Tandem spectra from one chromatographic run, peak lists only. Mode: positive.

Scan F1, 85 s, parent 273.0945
strong (>30%): 273.094
weak (<5%): 227.106 231.134 213.127 185.095 147.184 213.090 227.140 85.979 157.032

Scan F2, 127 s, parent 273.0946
strong (>30%): 273.095
weak (<5%): 199.111 227.108 255.174 213.127 213.073 218.111 255.137 157.101 144.893

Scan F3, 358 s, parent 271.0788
strong (>30%): 271.081
medium (5-30%): 156.012 225.129
weak (<5%): 211.113 243.049 87.044 197.097 197.043 197.132 211.059

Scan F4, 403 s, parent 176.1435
strong (>30%): 120.081 176.143

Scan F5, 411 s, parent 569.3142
strong (>30%): 122.071

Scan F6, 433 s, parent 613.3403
strong (>30%): 122.071

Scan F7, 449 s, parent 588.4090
strong (>30%): 253.204 122.071 117.055 77.900 152.835 234.898 184.073 145.154 278.144 467.040

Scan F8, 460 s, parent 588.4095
strong (>30%): 588.433
medium (5-30%): 588.339 588.294
weak (<5%): 588.526

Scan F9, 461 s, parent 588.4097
strong (>30%): 588.434
medium (5-30%): 588.339 588.294
weak (<5%): 588.526

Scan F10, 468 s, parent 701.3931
strong (>30%): 701.425
medium (5-30%): 701.301 700.404 701.241

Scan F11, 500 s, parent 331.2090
strong (>30%): 331.210
medium (5-30%): 330.243
weak (<5%): 330.206

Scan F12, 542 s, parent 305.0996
strong (>30%): 305.102
medium (5-30%): 287.164 287.132 217.123 203.108 199.112 259.132 245.119 241.124 189.092

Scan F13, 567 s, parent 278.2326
strong (>30%): 233.133 246.114 260.133 148.895 218.118 122.940 102.068 91.054 260.165 157.939

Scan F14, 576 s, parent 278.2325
strong (>30%): 233.132 57.033 260.129 157.122 115.074 246.112 260.166 218.117 117.070 118.900

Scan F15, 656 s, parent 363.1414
strong (>30%): 363.146
medium (5-30%): 345.171 271.170 327.162 317.178 299.166 305.066 243.139 121.101 239.107

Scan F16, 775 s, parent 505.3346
strong (>30%): 505.335
medium (5-30%): 505.276 505.242
weak (<5%): 505.427

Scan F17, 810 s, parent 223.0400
strong (>30%): 223.045
medium (5-30%): 222.037

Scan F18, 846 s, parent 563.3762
strong (>30%): 184.074 193.050 559.027

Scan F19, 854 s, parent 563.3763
strong (>30%): 563.397
medium (5-30%): 563.310 563.267
weak (<5%): 563.486

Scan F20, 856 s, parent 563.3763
strong (>30%): 563.397
medium (5-30%): 563.310 563.267
weak (<5%): 563.486

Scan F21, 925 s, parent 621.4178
strong (>30%): 184.073

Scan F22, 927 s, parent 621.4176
strong (>30%): 184.074 149.023

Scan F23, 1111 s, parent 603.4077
strong (>30%): 561.379 562.382
medium (5-30%): 104.107

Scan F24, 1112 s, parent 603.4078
strong (>30%): 561.361 562.364

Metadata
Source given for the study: environmental samples
MS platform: Q Exactive
Preparation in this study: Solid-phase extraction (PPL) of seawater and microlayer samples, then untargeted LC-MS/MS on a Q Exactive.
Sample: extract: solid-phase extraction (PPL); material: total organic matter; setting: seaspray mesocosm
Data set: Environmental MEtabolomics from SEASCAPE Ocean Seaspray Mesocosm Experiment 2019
